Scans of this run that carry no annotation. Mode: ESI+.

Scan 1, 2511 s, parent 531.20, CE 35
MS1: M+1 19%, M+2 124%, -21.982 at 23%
513.2998 100, 369.2270 56, 471.3171 44, 441.3458 12, 483.3994 11, 501.4547 9, 472.4592 8, 411.2303 6, 514.2453 5

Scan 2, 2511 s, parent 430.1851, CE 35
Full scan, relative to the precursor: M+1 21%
326.2128 100, 412.2128 8

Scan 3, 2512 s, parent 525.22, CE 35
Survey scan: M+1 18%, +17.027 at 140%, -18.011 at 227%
507.2556 100, 410.8776 53, 363.0636 39, 302.9565 39, 443.4258 29, 501.2280 29, 504.4665 27, 435.4719 26, 489.2769 20, 344.4127 20, 465.6517 19, 345.1572 19, 412.3571 18, 423.2892 18, 392.3403 16, 497.8251 15, 454.3777 15, 400.4765 12

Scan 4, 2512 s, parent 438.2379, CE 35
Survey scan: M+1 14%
204.0180 100, 292.3243 65, 421.2555 43, 420.2693 19, 275.2410 14, 274.3233 13, 147.0775 11, 218.1403 5

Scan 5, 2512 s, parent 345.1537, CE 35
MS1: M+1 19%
327.0419 100, 182.9774 75, 309.0092 33, 200.8687 32, 290.9714 27, 165.1030 14, 278.8405 7, 126.8503 5, 328.0619 5, 278.1503 5, 245.2291 5, 214.2184 4, 255.1540 4

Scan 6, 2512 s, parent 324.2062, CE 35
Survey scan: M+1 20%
268.1349 100

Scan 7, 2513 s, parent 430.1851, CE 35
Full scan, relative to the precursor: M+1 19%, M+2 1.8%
326.1317 100, 412.2262 7

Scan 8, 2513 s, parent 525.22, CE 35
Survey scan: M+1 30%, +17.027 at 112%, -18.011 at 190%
507.1761 100, 363.3825 27, 423.4975 16, 495.2687 14, 345.1749 13, 511.3897 12, 389.8398 12, 212.1819 8, 438.7246 8, 387.3342 8, 324.1913 7, 470.9166 7, 434.1725 7, 410.4786 5

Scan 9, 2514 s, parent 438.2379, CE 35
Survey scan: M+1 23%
204.1557 100, 292.2269 62, 421.2559 32, 420.3246 17, 275.1823 13, 146.9982 12, 274.2166 9, 218.1991 7, 318.3140 5

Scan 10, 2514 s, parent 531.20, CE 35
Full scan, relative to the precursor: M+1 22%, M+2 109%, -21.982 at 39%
513.2404 100, 471.2902 65, 369.2004 44, 514.1785 13, 441.2543 13, 501.3080 12, 351.2318 9, 411.2826 8, 472.1445 7, 495.3539 5, 258.1503 5, 477.3955 4, 483.3196 4

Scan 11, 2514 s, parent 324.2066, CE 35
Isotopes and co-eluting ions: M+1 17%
268.1355 100

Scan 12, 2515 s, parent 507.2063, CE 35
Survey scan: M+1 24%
345.1872 100, 489.1494 96, 309.1738 35, 471.2106 16, 291.0984 13, 498.3600 12, 327.1565 11, 200.9446 11, 182.9249 5, 488.0890 5, 393.2776 5, 453.2580 4

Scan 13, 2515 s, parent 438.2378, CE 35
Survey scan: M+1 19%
204.1127 100, 292.2405 69, 421.2651 38, 420.2481 20, 146.9090 16, 274.2388 13, 275.2750 10, 218.1264 8, 318.3380 5

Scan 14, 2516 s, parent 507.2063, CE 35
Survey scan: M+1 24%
310.1624 100, 346.2012 86, 490.2988 79, 327.1400 60, 493.1647 34, 292.0995 29, 472.2646 27, 473.2673 26, 345.3721 23, 365.1737 19, 500.0699 16, 388.0962 11, 201.9504 10, 488.9330 8, 451.5247 7, 432.2931 6, 289.1734 6, 404.1372 6

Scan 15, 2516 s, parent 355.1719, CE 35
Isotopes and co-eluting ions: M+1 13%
337.1469 100, 295.2213 78, 203.0244 55, 285.0748 48, 265.1339 27, 313.8802 20, 193.1142 14, 319.1176 8, 170.9944 8, 293.1189 6, 273.8228 6, 305.8112 5, 185.0211 5, 174.8503 5, 338.3388 4

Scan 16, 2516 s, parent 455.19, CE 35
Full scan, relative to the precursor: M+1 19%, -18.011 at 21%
437.2335 100, 419.2690 32, 408.2046 32, 436.2514 19, 293.1458 18, 365.0025 18, 409.3246 17, 401.1336 14, 445.9538 10, 395.2947 9, 373.2099 9, 329.2646 8, 302.0901 8, 418.2897 7, 159.1512 6, 185.1555 6, 311.1691 6, 438.1291 6

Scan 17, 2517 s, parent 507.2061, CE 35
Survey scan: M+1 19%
489.0824 100, 345.0612 76, 309.2468 57, 471.2244 15, 200.8319 11, 182.9926 11, 327.2006 10, 434.9085 6, 369.2212 6

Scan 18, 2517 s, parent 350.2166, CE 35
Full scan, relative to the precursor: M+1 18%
185.0609 100, 232.7956 79, 332.2178 75, 232.0362 61, 314.2783 46, 162.8152 34, 156.9853 26, 153.1013 18, 166.8747 18, 333.2399 18, 166.1382 17, 341.0988 16, 320.9791 13, 135.1690 12, 315.0947 9, 244.8220 9, 259.3227 8, 242.2209 7

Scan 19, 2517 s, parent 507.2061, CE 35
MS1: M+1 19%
490.3477 100, 346.1248 37, 489.4322 24, 498.9611 13, 429.8535 9, 328.2419 9, 472.4751 6, 404.3635 5, 345.1825 5, 383.4303 5, 476.0096 5, 411.1360 5, 491.2940 5

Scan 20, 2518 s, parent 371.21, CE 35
209.1414 100, 353.2174 36, 281.1551 14, 361.9180 10, 311.2925 8, 205.0002 7, 191.1139 7, 350.9662 5, 325.0469 5, 304.3778 4

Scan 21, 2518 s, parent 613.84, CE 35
595.2338 100, 596.2025 36, 271.8990 22, 433.7167 20, 552.9254 15, 421.2006 13, 289.0626 13, 377.8893 11, 494.0072 10, 323.1193 9, 330.7391 9, 400.1174 9, 458.4316 9, 441.3954 8, 586.4749 8, 392.3246 7, 376.0879 5, 322.0081 5

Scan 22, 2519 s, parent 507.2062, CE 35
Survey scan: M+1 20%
489.2320 100, 345.1103 58, 309.1825 37, 471.3512 16, 327.1984 13, 290.9699 8, 470.6540 6, 266.1851 5, 453.2311 4, 183.0127 4, 461.4641 4

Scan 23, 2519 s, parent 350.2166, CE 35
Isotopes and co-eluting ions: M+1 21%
185.0028 100, 332.1395 95, 162.8217 30, 321.1407 19, 333.1663 17, 153.0619 16, 315.0819 15, 157.0114 13, 297.1140 12, 314.1965 12, 305.0949 9, 259.8793 9, 179.8824 8, 135.1131 8, 341.2156 8, 198.1753 7, 269.1414 7, 166.9483 7

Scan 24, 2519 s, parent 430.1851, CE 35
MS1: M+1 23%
326.1418 100, 327.1656 40, 413.3653 5, 412.2503 4

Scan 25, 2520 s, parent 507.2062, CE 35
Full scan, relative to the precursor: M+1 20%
490.2260 100, 346.0460 45, 345.1894 31, 472.2697 26, 310.2083 21, 489.3217 14, 498.9930 12, 491.3319 12, 309.2322 12, 327.3447 11, 441.3387 6, 458.1144 6, 454.1755 6, 464.0804 6, 480.0193 6, 382.3683 6, 473.3054 5

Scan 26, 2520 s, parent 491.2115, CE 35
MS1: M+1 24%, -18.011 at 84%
472.9750 100, 329.2716 40, 437.1834 23, 456.3571 14, 390.4133 13, 447.7114 12, 455.2249 11, 444.3581 11, 400.2325 11, 472.0988 7

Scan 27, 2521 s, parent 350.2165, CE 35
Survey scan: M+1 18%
332.2742 100, 184.9306 42, 333.0186 39, 314.7303 30, 143.8739 17, 321.2834 15, 152.9689 11, 180.0340 11, 171.1115 11, 241.1102 10, 260.1008 10, 272.1266 9, 304.0630 8, 169.0687 8, 157.0802 6, 231.1997 6, 327.6697 6, 305.9798 5

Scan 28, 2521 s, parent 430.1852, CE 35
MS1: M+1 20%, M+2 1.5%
326.1985 100, 327.1537 71, 413.2151 11, 412.3233 5, 356.2383 4

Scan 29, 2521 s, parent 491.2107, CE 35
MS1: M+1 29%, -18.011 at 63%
473.2876 100, 329.1980 19, 437.1901 16, 311.3277 15, 482.2735 7, 330.3283 7, 446.2632 6, 368.3141 6, 455.2975 6, 395.1956 5, 268.1303 5, 436.3589 5, 385.2635 4

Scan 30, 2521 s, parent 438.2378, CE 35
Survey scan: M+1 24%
204.0186 100, 292.2201 80, 421.3024 42, 420.2852 14, 293.2805 13, 275.2011 13, 147.0104 13, 205.0938 12, 422.4356 11, 218.1689 9, 274.2140 7, 318.2088 5

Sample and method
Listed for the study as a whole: food metagenome, blank sample
Mass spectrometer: LTQ-FT (Thermo Fisher Scientific)
Sample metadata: food: Honey; organism: food metagenome
Title: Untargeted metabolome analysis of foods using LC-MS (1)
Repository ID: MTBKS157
